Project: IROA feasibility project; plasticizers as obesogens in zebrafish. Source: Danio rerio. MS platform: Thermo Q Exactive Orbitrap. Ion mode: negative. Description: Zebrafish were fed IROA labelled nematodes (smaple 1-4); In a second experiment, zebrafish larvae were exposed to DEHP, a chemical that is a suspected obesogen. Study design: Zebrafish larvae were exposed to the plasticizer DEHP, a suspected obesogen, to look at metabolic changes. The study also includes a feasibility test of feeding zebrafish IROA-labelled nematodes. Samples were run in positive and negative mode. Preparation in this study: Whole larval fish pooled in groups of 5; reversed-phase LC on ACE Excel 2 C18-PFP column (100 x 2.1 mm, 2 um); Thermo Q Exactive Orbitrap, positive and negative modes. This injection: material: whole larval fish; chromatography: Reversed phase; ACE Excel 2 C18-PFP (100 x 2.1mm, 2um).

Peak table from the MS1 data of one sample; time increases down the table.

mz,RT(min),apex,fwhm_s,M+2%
628.746,0.69,2.2e4,2,-
183.962,0.69,2.2e4,2,-
229.023,0.69,2.1e4,1,-
237.988,0.69,2.1e4,1,-
236.932,0.69,2.0e4,2,-
263.099,0.70,1.3e5,2,-
130.957,0.70,1.1e5,2,-
252.925,0.70,1.0e5,2,-
244.007,0.70,7.2e4,2,-
235.985,0.70,7.0e4,2,-
181.966,0.70,6.9e4,2,-
243.966,0.70,6.5e4,2,-
424.857,0.70,5.3e4,2,-
361.075,0.70,3.6e4,1,-
349.017,0.70,3.4e4,2,-
329.040,0.70,3.4e4,1,-
434.864,0.70,2.9e4,1,-
312.892,0.70,2.8e4,1,-
228.861,0.70,2.6e4,1,-
228.921,0.70,2.5e4,1,-
341.944,0.70,2.5e4,1,-
289.034,0.70,2.4e4,3,-
408.873,0.70,2.4e4,1,-
214.003,0.70,2.4e4,2,-
550.769,0.70,2.2e4,1,-
164.000,0.70,2.2e4,1,-
349.966,0.70,2.1e4,2,-
228.941,0.70,1.9e4,2,-
134.993,0.70,1.2e5,2,-
251.989,0.70,8.5e4,2,-
221.984,0.70,8.0e4,1,-
400.895,0.70,6.8e4,2,-
252.906,0.70,6.3e4,3,-
126.003,0.70,5.8e4,2,-
390.867,0.70,5.3e4,2,-
234.913,0.70,5.0e4,2,-
115.004,0.70,4.1e4,2,-
292.923,0.70,3.8e4,1,-
88.040,0.70,3.0e4,2,-
426.854,0.70,2.9e4,2,-
